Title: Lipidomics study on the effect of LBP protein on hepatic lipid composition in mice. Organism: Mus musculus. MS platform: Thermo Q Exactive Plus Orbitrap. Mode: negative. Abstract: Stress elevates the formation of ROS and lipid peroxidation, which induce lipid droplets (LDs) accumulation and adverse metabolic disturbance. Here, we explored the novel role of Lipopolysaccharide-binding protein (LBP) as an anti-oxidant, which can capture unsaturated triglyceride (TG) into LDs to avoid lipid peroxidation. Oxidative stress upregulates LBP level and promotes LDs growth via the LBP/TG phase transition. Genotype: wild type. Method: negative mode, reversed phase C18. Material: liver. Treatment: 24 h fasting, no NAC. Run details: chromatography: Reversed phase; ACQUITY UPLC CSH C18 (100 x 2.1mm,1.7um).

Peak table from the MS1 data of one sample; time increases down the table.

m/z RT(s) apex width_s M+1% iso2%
1227.7479 484 5.0e5 7 81 56
1254.7666 484 2.7e5 4 - -
939.5240 484 1.7e5 7 66 -
839.5059 484 1.1e5 11 - -
901.5791 484 8.5e4 11 - -
843.5440 486 2.0e5 12 59 -
780.4814 486 1.8e5 10 46 -
1351.7524 486 1.4e5 6 76 -
830.4953 487 6.1e5 7 49 -
878.5827 487 2.8e5 7 - -
1398.8111 487 2.6e5 7 59 -
926.5922 487 2.3e5 10 60 -
860.5809 487 1.7e5 5 - -
820.5147 487 1.5e5 19 - -
724.5000 487 9.3e4 14 - -
744.4975 487 8.3e4 10 - -
897.5505 489 2.9e5 8 52 -
804.4797 489 2.6e5 7 41 -
759.4991 489 1.8e5 10 - -
784.5487 489 8.5e4 8 - -
344.1357 489 5.7e4 7 - -
491.3415 490 6.7e5 5 39 -
870.5515 490 3.9e5 10 - -
739.5025 490 2.0e5 7 - -
1518.0530 490 1.8e5 5 93 -
810.5284 490 1.6e5 11 - -
902.5911 490 1.1e5 5 - -
1068.6699 490 8.0e4 5 - -
338.1973 490 5.3e4 10 - -
1556.0896 491 9.1e5 5 97 52
797.5348 491 8.9e5 8 48 18
200.1362 491 8.8e5 7 - -
200.3870 491 4.4e5 7 - -
200.1422 491 3.5e5 5 - -
741.5250 491 2.7e5 5 - -
936.5202 491 2.0e5 7 - -
200.3929 491 1.9e5 5 - -
1583.1050 491 1.3e5 5 - -
930.5043 491 1.1e5 8 - -
748.5695 491 1.1e5 5 - -
